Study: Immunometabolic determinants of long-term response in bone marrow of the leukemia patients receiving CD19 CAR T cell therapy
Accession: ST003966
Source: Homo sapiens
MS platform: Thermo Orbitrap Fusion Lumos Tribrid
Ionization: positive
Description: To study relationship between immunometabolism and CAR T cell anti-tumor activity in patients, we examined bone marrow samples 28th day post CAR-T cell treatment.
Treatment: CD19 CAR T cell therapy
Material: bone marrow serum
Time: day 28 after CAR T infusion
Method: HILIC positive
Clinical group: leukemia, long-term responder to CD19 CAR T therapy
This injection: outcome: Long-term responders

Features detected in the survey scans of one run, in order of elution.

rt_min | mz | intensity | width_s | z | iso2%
1.00 | 398.3113 | 1.2e7 | 2 | 1 | -
1.00 | 584.2626 | 1.2e7 | 2 | - | -
1.00 | 558.4207 | 1.2e7 | 2 | 1 | -
1.00 | 528.3924 | 9.5e6 | 2 | 2 | -
1.00 | 283.1078 | 8.9e6 | 2 | 1 | -
1.00 | 579.4265 | 6.6e6 | 2 | 2 | -
1.00 | 718.5306 | 5.6e6 | 2 | - | -
1.00 | 448.3376 | 4.0e6 | 2 | - | -
1.00 | 581.2396 | 3.2e6 | 2 | - | -
1.00 | 300.2899 | 2.7e6 | 3 | - | -
1.01 | 400.0774 | 2.8e8 | 2 | 1 | 4
1.01 | 415.2117 | 8.8e7 | 2 | 1 | 4
1.01 | 432.2381 | 3.3e7 | 2 | 1 | -
1.01 | 521.3846 | 2.5e7 | 2 | 2 | -
1.01 | 470.3504 | 1.8e7 | 2 | 2 | -
1.01 | 500.3786 | 1.5e7 | 2 | 1 | -
1.01 | 550.4056 | 1.3e7 | 2 | - | -
1.01 | 119.0855 | 1.2e7 | 3 | - | -
1.01 | 602.4467 | 9.5e6 | 2 | 1 | -
1.01 | 601.4397 | 8.8e6 | 2 | 2 | -
1.01 | 441.3297 | 7.3e6 | 2 | - | -
1.01 | 660.4891 | 6.7e6 | 2 | 1 | -
1.01 | 199.1693 | 5.3e6 | 2 | - | -
1.01 | 340.2693 | 5.0e6 | 2 | - | -
1.01 | 762.5564 | 4.8e6 | 2 | - | -
1.01 | 181.1588 | 4.4e6 | 2 | - | -
1.01 | 652.4736 | 4.0e6 | 2 | - | -
1.01 | 561.4869 | 3.9e6 | 3 | 1 | -
1.01 | 135.0804 | 3.3e6 | 2 | - | -
1.01 | 163.1481 | 3.2e6 | 2 | - | -
1.01 | 560.4752 | 2.8e6 | 3 | - | -
1.01 | 483.8503 | 2.1e6 | 2 | 2 | -
1.02 | 492.3638 | 3.0e7 | 2 | 2 | -
1.02 | 543.3978 | 2.7e7 | 2 | 2 | -
1.02 | 463.3427 | 2.3e7 | 3 | 2 | -
1.02 | 594.4319 | 1.5e7 | 2 | 2 | -
1.02 | 442.3372 | 1.5e7 | 2 | 1 | -
1.02 | 572.4181 | 1.4e7 | 2 | 2 | -
1.02 | 623.4526 | 8.0e6 | 2 | 2 | -
1.02 | 575.4666 | 7.7e6 | 2 | - | -
